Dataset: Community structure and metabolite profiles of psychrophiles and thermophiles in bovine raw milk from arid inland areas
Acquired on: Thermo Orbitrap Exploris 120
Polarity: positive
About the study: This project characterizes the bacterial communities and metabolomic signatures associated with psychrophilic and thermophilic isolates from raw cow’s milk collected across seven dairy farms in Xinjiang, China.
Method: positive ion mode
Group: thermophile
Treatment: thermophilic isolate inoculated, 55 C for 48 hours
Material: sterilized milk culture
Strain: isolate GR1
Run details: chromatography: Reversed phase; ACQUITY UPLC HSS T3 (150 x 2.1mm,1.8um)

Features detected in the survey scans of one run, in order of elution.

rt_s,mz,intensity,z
390,433.1784,2.6e5,-
390,455.1610,1.8e5,-
390,309.2066,1.5e5,-
390,682.5486,1.5e5,-
390,710.5810,1.3e5,-
390,333.1474,1.1e5,-
391,665.5234,3.2e5,1
391,442.4265,2.0e5,-
391,372.3482,1.6e5,-
391,840.5885,1.6e5,-
391,649.4109,1.1e5,-
391,356.2228,1.1e5,-
391,556.4444,9.9e4,-
391,760.2216,9.6e4,-
391,193.1591,8.4e4,-
391,367.2852,8.3e4,-
391,226.9521,6.9e4,-
391,229.1998,6.6e4,-
391,788.6731,2.0e5,-
391,394.3302,1.9e5,-
391,439.3582,1.3e5,-
391,437.3425,1.2e5,-
391,740.5233,1.2e5,-
391,725.3867,9.8e4,-
391,316.2492,9.2e4,-
391,594.9318,8.9e4,-
391,163.9911,7.8e4,-
391,137.1076,7.2e4,-
391,695.5063,7.2e4,-
391,475.2986,1.3e5,-
391,447.3961,1.1e5,-
391,317.2101,9.8e4,-
391,189.0809,7.8e4,-
392,334.3117,1.9e5,-
392,398.2698,1.6e5,-
392,116.0709,1.3e5,-
392,700.4970,1.1e5,-
392,296.2312,1.1e5,-
392,683.5520,1.0e5,-
392,487.2994,8.9e4,-
392,655.6097,8.1e4,-
392,367.1764,8.0e4,-
392,688.4498,7.8e4,-
392,708.3988,6.9e4,-
392,371.1023,1.1e5,-
392,701.6500,9.3e4,-
392,301.0761,8.3e4,-
392,410.3187,8.3e4,-
392,407.3473,2.0e5,-
392,158.9615,7.2e4,-
393,396.4211,2.8e5,1
393,386.4006,1.8e5,-
393,918.7235,1.1e5,-
393,584.4744,9.7e4,-
393,440.3600,9.5e4,-
393,408.2437,7.3e4,-
393,370.4055,6.5e4,-
393,229.1592,1.8e5,-
393,522.1389,1.4e5,-
393,446.3311,1.3e5,-
393,244.2640,1.1e5,-
393,496.4216,9.0e4,-
393,540.5361,8.3e4,-
393,421.2329,8.2e4,-
393,231.1247,8.0e4,-
393,369.3524,1.2e5,-
393,744.5552,2.1e5,-
393,407.1877,2.0e5,-
393,549.3125,1.6e5,-
393,487.0931,9.2e4,-
393,694.5302,8.4e4,-
393,178.9911,8.4e4,-
393,772.5863,7.1e4,-
394,447.1002,1.8e5,-
394,429.0899,1.6e5,-
394,325.2172,1.4e5,-
394,811.6049,1.3e5,-
394,469.3150,1.0e5,-
394,281.2482,9.8e4,-
394,561.4891,9.1e4,-
394,100.0113,9.0e4,-
394,362.3061,7.9e4,-
394,801.6224,6.2e4,-
394,354.4105,2.4e5,-
394,209.1542,1.5e5,-
394,847.0176,1.3e5,-
394,396.2911,1.2e5,-
394,223.0643,9.8e4,-
394,629.3851,9.1e4,-
394,589.5203,9.0e4,-
394,560.5223,8.7e4,-
394,212.0534,1.7e5,-
394,592.4975,1.1e5,-
394,620.7084,8.1e4,-
394,709.4825,7.2e4,-
395,306.2800,1.5e5,-
395,817.4305,1.2e5,1
395,480.3101,1.0e5,-
395,617.5143,8.3e4,-
395,861.3766,1.7e5,-
395,654.4200,1.0e5,-
395,812.4746,6.7e4,-
395,906.4349,2.8e5,1
395,266.2486,2.3e5,-
395,360.2907,1.3e5,-
395,399.3471,1.1e5,-
395,140.0685,1.0e5,-
395,257.2676,7.7e4,-
395,632.4373,2.7e5,2
395,411.2173,1.2e5,-
395,808.5829,1.1e5,-
395,263.2375,1.0e5,-
396,340.2854,9.5e4,-
396,862.6263,9.0e4,-
396,131.5337,8.7e4,-
396,197.1541,1.7e5,-
396,658.5110,9.6e4,-
396,781.5614,8.1e4,-
396,670.6360,6.7e4,-
396,193.1591,1.5e5,-
396,711.5231,1.4e5,-
396,479.4471,1.0e5,-
396,410.3187,7.8e4,-
396,746.6058,7.3e4,-
397,340.3946,1.2e5,-
397,439.3584,1.0e5,-
397,617.5142,9.5e4,-
397,498.2498,8.1e4,-
397,572.4382,1.1e5,-
397,214.2171,1.1e5,-
397,110.5186,8.9e4,-
397,667.9790,7.9e4,-
397,262.1444,1.6e5,-
397,105.0337,1.3e5,-
397,703.5087,1.1e5,-
397,301.0762,8.5e4,-
397,600.4701,8.5e4,-
397,244.1914,8.1e4,-
397,647.4605,8.1e4,-
397,437.3426,6.9e4,-
397,473.3999,6.4e4,-
398,277.1806,3.3e5,-
398,360.1817,1.4e5,-
398,528.4121,1.3e5,-
398,363.6983,9.7e4,-
398,951.5782,9.1e4,-
398,441.4111,8.9e4,-
398,644.4953,8.6e4,-
398,230.2484,8.0e4,-
398,129.0662,7.0e4,-
398,367.1432,1.6e5,-
398,852.0138,1.4e5,-
398,350.2698,1.1e5,-
398,189.0915,1.0e5,-
398,231.1246,1.0e5,-
398,847.8117,8.5e4,-
398,613.3899,2.8e5,1
398,235.2062,2.0e5,-
398,323.1476,7.6e4,-
399,484.3856,1.6e5,-
399,614.1833,1.1e5,-
399,473.3641,1.1e5,-
399,445.3147,1.0e5,-
399,717.4464,1.0e5,-
399,370.3327,9.9e4,-
399,239.1495,9.6e4,-
399,817.6534,9.3e4,-
399,905.5732,8.3e4,-
399,163.1122,2.3e5,-
399,440.3596,1.4e5,-
399,392.3150,1.3e5,-
399,200.2015,1.1e5,-
399,629.3851,9.0e4,-
399,348.3182,1.0e5,-
399,890.5788,8.1e4,-
400,258.2433,2.7e5,-
400,313.2363,1.8e5,-
400,761.5899,1.7e5,-
400,852.6076,1.0e5,-
400,679.4375,9.0e4,-
400,348.2907,2.6e5,-
400,302.2698,1.4e5,-
400,357.2624,1.4e5,-
400,257.2676,1.0e5,-
400,250.1785,1.0e5,-
400,372.3483,2.7e5,-
400,501.1703,2.2e5,-
400,947.4148,2.2e5,1
400,394.3302,2.1e5,-
400,372.3117,1.6e5,-
400,449.2553,1.5e5,-
400,107.7124,1.3e5,-
400,538.5403,1.2e5,-
400,396.3333,1.1e5,-
400,439.3584,8.4e4,-
400,399.8507,7.5e4,-
400,103.5082,7.1e4,-
400,665.4987,1.7e5,-
400,474.3267,9.6e4,-
401,738.4436,1.4e5,-
401,425.1975,1.8e5,-
401,347.1286,1.6e5,-
401,721.5096,1.6e5,-
401,659.4660,1.1e5,-
401,512.2656,2.2e5,-
401,852.2099,2.0e5,-
401,411.4402,1.6e5,-
401,328.1585,1.3e5,-
401,438.3803,1.1e5,-
401,737.5477,9.3e4,-
401,847.6164,9.3e4,-
401,383.7100,8.1e4,-
402,441.4110,9.6e4,-
402,409.2022,2.2e5,-
402,381.2071,1.6e5,-
402,700.4968,1.1e5,-
402,131.5338,1.1e5,-
402,189.0916,9.6e4,-
402,787.6054,3.3e5,-
402,502.3457,2.2e5,-
402,608.3963,1.8e5,-
402,851.8154,1.6e5,-
402,239.1495,1.2e5,-
402,824.6554,1.2e5,-
402,437.3428,1.1e5,-
402,781.7640,1.1e5,-
402,870.5647,9.2e4,-
402,869.5606,8.4e4,-
402,479.2698,2.6e5,1
402,399.3480,2.0e5,-
402,764.5222,1.8e5,-
402,547.3346,1.4e5,-
402,350.3426,1.4e5,-
402,909.5465,1.2e5,-
402,564.1980,1.1e5,-
402,468.3903,1.0e5,-
403,564.3415,2.0e5,-
403,382.4418,1.9e5,-
403,385.7256,1.6e5,-
403,458.2914,1.6e5,-
403,255.2326,1.2e5,-
403,668.1794,1.2e5,-
403,454.8186,9.4e4,-
403,112.9670,8.3e4,-
403,371.1024,2.8e5,-
403,309.1325,2.6e5,-
403,129.0186,2.5e5,-
403,353.9869,2.2e5,-
403,404.2653,1.4e5,-
403,355.9825,1.3e5,-
403,114.0664,1.2e5,-
403,182.9624,9.4e4,-
404,297.0833,3.7e5,-
404,551.2998,3.5e5,1
404,612.4858,3.3e5,-
404,203.1799,3.3e5,-
404,537.5368,3.3e5,-
404,674.4837,3.1e5,-
404,389.1132,2.6e5,-
404,613.4848,2.4e5,-
404,424.3657,1.9e5,-
404,523.1173,1.7e5,-
404,460.4638,1.5e5,-
404,611.3746,1.2e5,-
404,429.3738,1.2e5,-
404,715.4294,1.1e5,-
404,376.7059,1.0e5,-
404,316.2853,9.7e4,-
404,110.5186,8.8e4,-
404,622.4695,1.5e5,-
404,699.4925,3.2e5,-
404,439.3583,1.7e5,-
404,337.2749,1.7e5,-
404,628.5008,1.1e5,-
404,540.5369,9.2e4,-
404,376.2046,2.7e5,-
404,843.6132,1.9e5,-
404,376.3221,1.8e5,-
404,587.3271,1.7e5,-
404,315.1962,1.1e5,-
404,116.0709,1.0e5,-
404,140.9621,8.8e4,-
405,457.3690,1.8e5,-
405,781.9655,1.7e5,-
405,177.1642,1.6e5,-
405,423.4000,1.6e5,-
405,407.8488,1.5e5,-
405,614.1839,1.5e5,-
405,392.3422,1.4e5,-
405,434.3072,1.4e5,-
405,875.7154,1.4e5,-
405,548.3628,1.4e5,-
405,848.0090,1.3e5,-
405,447.3963,1.2e5,-
405,667.9785,1.2e5,-
405,355.0712,1.0e5,-
405,334.3116,9.6e4,-
405,356.2230,2.9e5,-
405,544.1895,2.8e5,-
405,138.9956,1.7e5,-
405,396.3717,1.6e5,-
405,503.1089,1.5e5,-
405,880.7499,1.3e5,-
405,543.0997,1.1e5,-
405,600.4710,8.4e4,-
405,693.5274,3.3e5,-
405,810.6015,2.0e5,-
405,850.2238,1.8e5,-
405,918.7210,1.5e5,-
405,124.0931,1.3e5,-
405,199.1810,1.1e5,-
405,529.3343,8.8e4,-
406,104.1072,2.3e5,-
406,556.4442,1.8e5,-
406,206.1670,1.8e5,-
406,861.8334,1.8e5,-
406,183.9891,1.3e5,-
406,843.8141,1.9e5,-
406,862.8242,1.8e5,-
406,687.5006,1.6e5,-
406,299.0626,1.5e5,-
406,876.6919,1.4e5,-
406,443.3355,1.3e5,-
406,868.7130,1.3e5,-
406,228.5832,2.7e5,-
406,502.2728,2.0e5,-
406,379.0849,1.9e5,-
406,371.2228,1.6e5,-
406,280.2642,1.6e5,-
406,670.6359,1.5e5,-
406,859.6174,1.4e5,-
406,789.6209,3.4e5,1
406,274.0531,3.1e5,-
406,305.1220,2.9e5,-
406,730.5394,2.8e5,1
406,190.0504,2.6e5,-
406,725.3858,2.3e5,-
406,546.4895,2.2e5,-
406,301.1417,2.2e5,-
406,451.2975,2.2e5,-
406,844.0145,2.0e5,-
406,845.5443,2.0e5,-
406,298.2750,1.9e5,-
406,701.6502,1.8e5,-
406,704.5224,1.8e5,-
406,114.0664,1.7e5,-
406,997.7735,1.6e5,-
406,121.0287,1.6e5,-
406,200.5518,1.6e5,-
406,740.5230,1.5e5,-
406,335.2587,1.5e5,-
406,556.5313,1.4e5,-
406,393.2057,1.4e5,-
406,147.1173,1.3e5,-
406,971.2101,1.2e5,-
406,270.2435,1.2e5,-
406,301.0761,1.1e5,-
406,143.0018,1.1e5,-
406,429.3197,1.1e5,-
406,728.4693,1.1e5,-
407,445.1963,3.5e5,2
407,303.0072,3.3e5,-
407,760.5871,3.0e5,-
407,420.0885,2.9e5,-
407,518.7810,2.7e5,2
407,674.4315,2.6e5,2
407,600.5084,2.4e5,-
407,816.6504,2.3e5,1
407,269.2483,2.1e5,-
407,721.4739,2.0e5,-
407,759.5741,1.8e5,-
407,840.5891,1.6e5,-
407,658.5119,1.6e5,-
407,841.5946,1.4e5,-
407,717.4474,1.4e5,-
407,498.2677,2.8e5,2
407,801.6869,2.5e5,1
407,209.0700,2.5e5,-
407,656.6193,2.5e5,-
407,340.3946,2.3e5,-
407,248.6498,2.3e5,-
407,172.9568,2.2e5,-
407,217.9903,1.9e5,-
407,814.6351,1.6e5,-
407,406.3305,1.4e5,-
407,697.4483,1.4e5,-
407,487.3615,1.4e5,-
407,522.1399,1.3e5,-
407,207.5715,1.3e5,-
407,812.6152,1.2e5,-
407,668.6566,1.1e5,-
407,188.0010,2.0e5,-
407,808.5823,2.0e5,-
407,445.3679,1.5e5,-
407,746.5681,1.4e5,-
407,366.7112,1.3e5,-
408,676.4996,3.0e5,-
408,609.3407,2.9e5,1
408,666.5070,2.8e5,-
408,719.5420,2.2e5,-
